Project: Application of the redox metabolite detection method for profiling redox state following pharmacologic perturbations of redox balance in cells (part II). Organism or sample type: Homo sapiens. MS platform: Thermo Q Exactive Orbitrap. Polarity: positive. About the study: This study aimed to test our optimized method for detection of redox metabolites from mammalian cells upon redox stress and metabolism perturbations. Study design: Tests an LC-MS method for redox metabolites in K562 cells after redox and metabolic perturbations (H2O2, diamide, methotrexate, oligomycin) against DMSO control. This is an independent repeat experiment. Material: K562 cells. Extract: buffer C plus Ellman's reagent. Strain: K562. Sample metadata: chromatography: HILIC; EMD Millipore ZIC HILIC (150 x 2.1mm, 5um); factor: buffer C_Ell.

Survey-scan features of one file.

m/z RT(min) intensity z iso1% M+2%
187.107 8.47 7.9e5 - - -
233.063 8.47 5.6e5 - - -
563.110 8.47 3.7e5 1 22 -
351.157 8.47 3.4e5 - - -
383.399 8.47 3.1e5 - - -
200.113 8.47 2.5e5 - - -
382.000 8.47 2.3e5 - - -
256.138 8.47 2.2e5 - - -
192.086 8.47 1.8e5 - - -
342.991 8.47 1.6e5 - - -
260.171 8.47 1.3e5 - - -
537.165 8.47 1.1e5 - - -
150.058 8.47 1.0e5 - - -
382.121 8.47 9.3e4 - - -
308.120 8.47 8.7e4 - - -
314.084 8.51 1.0e6 - - -
129.054 8.51 7.3e5 - - -
255.118 8.51 7.1e5 - - -
147.065 8.51 6.0e5 - - -
238.091 8.51 5.7e5 - - -
337.159 8.51 4.6e5 - - -
210.097 8.51 4.2e5 - - -
159.051 8.51 4.0e5 - - -
192.065 8.51 3.9e5 - - -
286.149 8.51 3.4e5 - - -
111.044 8.51 2.8e5 - - -
299.134 8.51 2.6e5 - - -
240.142 8.51 2.6e5 - - -
349.099 8.51 2.2e5 - - -
313.175 8.51 2.1e5 - - -
228.107 8.51 2.1e5 - - -
181.033 8.51 2.0e5 - - -
128.034 8.51 1.9e5 - - -
228.232 8.51 1.8e5 - - -
330.058 8.51 1.8e5 - - -
397.978 8.51 1.5e5 - - -
160.060 8.51 1.3e5 - - -
157.049 8.51 1.2e5 - - -
378.942 8.51 1.2e5 - - -
193.133 8.51 1.0e5 - - -
198.112 8.51 7.3e4 - - -
209.076 8.54 9.2e5 - - -
97.028 8.54 8.6e5 - - -
156.029 8.54 7.6e5 - - -
448.050 8.54 7.0e5 - - -
191.102 8.54 6.4e5 - - -
144.029 8.54 5.6e5 - - -
147.029 8.54 5.2e5 - - -
257.066 8.54 4.7e5 - - -
513.125 8.54 4.1e5 - - -
302.070 8.54 4.1e5 - - -
219.097 8.54 4.0e5 - - -
223.081 8.54 3.6e5 - - -
167.034 8.54 3.3e5 - - -
360.139 8.54 2.7e5 - - -
215.016 8.54 2.6e5 - - -
233.026 8.54 2.5e5 - - -
495.062 8.54 2.4e5 - - -
228.071 8.54 2.2e5 - - -
294.117 8.54 2.2e5 - - -
384.950 8.54 2.2e5 - - -
414.005 8.54 2.2e5 - - -
346.124 8.54 2.1e5 - - -
157.013 8.54 2.1e5 - - -
129.018 8.54 2.0e5 - - -
244.117 8.54 1.6e5 - - -
732.551 8.54 1.5e5 - - -
162.039 8.54 1.4e5 - - -
186.076 8.54 1.4e5 - - -
353.054 8.54 1.4e5 - - -
234.108 8.54 1.3e5 - - -
173.055 8.54 1.3e5 - - -
128.070 8.54 1.3e5 - - -
212.082 8.54 1.1e5 - - -
285.046 8.58 9.3e5 - - -
444.056 8.58 8.8e5 - - -
342.043 8.58 8.4e5 - - -
179.040 8.58 8.3e5 - - -
144.065 8.58 7.9e5 - - -
177.043 8.58 7.5e5 - - -
499.056 8.58 7.3e5 - - -
719.056 8.58 6.7e5 - - -
283.049 8.58 6.7e5 - - -
148.060 8.58 6.2e5 - - -
287.043 8.58 6.1e5 - - -
292.102 8.58 5.9e5 - - -
497.059 8.58 5.9e5 - - -
109.028 8.58 5.9e5 - - -
501.053 8.58 5.8e5 - - -
391.052 8.58 5.8e5 - - -
178.071 8.58 5.5e5 - - -
393.049 8.58 4.8e5 - - -
111.007 8.58 4.7e5 - - -
386.145 8.58 3.8e5 - - -
442.059 8.58 3.7e5 - - -
231.097 8.58 3.6e5 - - -
707.074 8.58 3.3e5 - - -
264.053 8.58 3.3e5 - - -
203.065 8.58 3.1e5 - - -
275.134 8.58 3.1e5 - - -
317.181 8.58 2.9e5 - - -
450.047 8.58 2.8e5 - - -
99.044 8.58 2.7e5 - - -
213.094 8.58 2.6e5 - - -
503.050 8.58 2.3e5 - - -
191.066 8.58 2.3e5 - - -
202.068 8.58 2.2e5 - - -
402.217 8.58 2.1e5 - - -
389.055 8.58 1.9e5 - - -
304.045 8.58 1.9e5 - - -
289.040 8.58 1.9e5 - - -
248.016 8.58 1.9e5 - - -
462.145 8.58 1.7e5 - - -
119.085 8.58 1.6e5 - - -
234.185 8.58 1.3e5 - - -
244.190 8.58 1.3e5 - - -
100.039 8.58 1.1e5 - - -
219.026 8.61 8.5e5 - - -
230.026 8.61 8.4e5 - - -
194.084 8.61 7.1e5 - - -
142.047 8.61 6.9e5 - - -
84.044 8.61 5.3e5 - - -
221.062 8.61 3.5e5 - - -
230.113 8.61 3.5e5 - - -
332.146 8.61 3.4e5 - - -
193.094 8.61 3.3e5 - - -
86.096 8.61 3.1e5 - - -
430.229 8.61 3.0e5 - - -
89.107 8.61 2.6e5 - - -
164.091 8.61 2.2e5 - - -
787.601 8.61 1.3e5 - - -
332.094 8.65 6.2e5 - - -
158.165 8.65 5.8e5 - - -
373.207 8.65 1.7e5 - - -
308.113 8.65 6.6e4 - - -
138.066 8.69 9.3e5 - - -
336.086 8.69 6.4e5 - - -
112.112 8.69 6.1e5 - - -
446.158 8.69 4.4e5 - - -
118.079 8.69 4.3e5 - - -
203.222 8.69 2.3e5 - - -
296.065 8.72 7.4e5 - - -
572.230 8.72 4.0e5 - - -
196.063 8.72 4.0e5 - - -
367.065 8.76 6.4e5 - - -
132.242 8.76 5.7e5 - - -
537.193 8.79 9.0e5 - - -
154.058 8.79 7.4e5 - - -
264.142 8.79 7.2e5 - - -
259.107 8.79 5.9e5 - - -
87.079 8.83 8.6e5 - - -
87.055 8.83 8.4e5 - - -
666.130 8.83 8.3e5 - - -
612.169 8.86 7.8e5 - - -
131.870 8.86 7.2e5 - - -
132.285 8.86 6.9e5 - - -
950.816 8.90 8.1e5 - - -
141.999 8.94 8.6e5 - - -
178.058 8.94 7.0e5 - - -
361.164 8.94 4.3e5 - - -
94.062 8.94 3.9e5 - - -
88.075 8.94 2.7e5 - - -
309.128 8.97 8.9e5 - - -
83.060 8.97 5.8e5 - - -
319.038 8.97 3.9e5 - - -
203.223 8.97 2.6e5 - - -
308.217 8.97 1.4e5 - - -
234.076 9.01 9.5e5 - - -
157.074 9.01 8.3e5 - - -
213.098 9.01 7.9e5 - - -
132.086 9.01 6.2e5 - - -
158.165 9.01 5.4e5 - - -
149.023 9.01 4.8e5 - - -
214.032 9.01 4.6e5 - - -
114.091 9.01 4.4e5 - - -
371.041 9.01 4.4e5 - - -
279.158 9.01 2.0e5 - - -
386.145 9.01 1.9e5 - - -
158.154 9.01 1.9e5 - - -
192.050 9.04 8.8e5 - - -
174.039 9.04 7.9e5 - - -
152.047 9.04 5.2e5 - - -
111.074 9.04 4.9e5 - - -
377.202 9.04 4.4e5 - - -
760.581 9.04 4.0e5 - - -
118.079 9.04 4.0e5 - - -
524.118 9.04 3.8e5 - - -
163.060 9.04 3.6e5 - - -
338.341 9.04 3.4e5 - - -
123.988 9.04 3.1e5 - - -
248.034 9.04 3.0e5 - - -
177.127 9.04 2.6e5 - - -
195.122 9.04 2.6e5 - - -
74.060 9.04 2.6e5 - - -
124.024 9.04 2.6e5 - - -
237.107 9.04 2.2e5 - - -
199.100 9.04 1.9e5 - - -
171.137 9.04 1.8e5 - - -
502.136 9.08 6.4e5 - - -
145.049 9.08 6.1e5 - - -
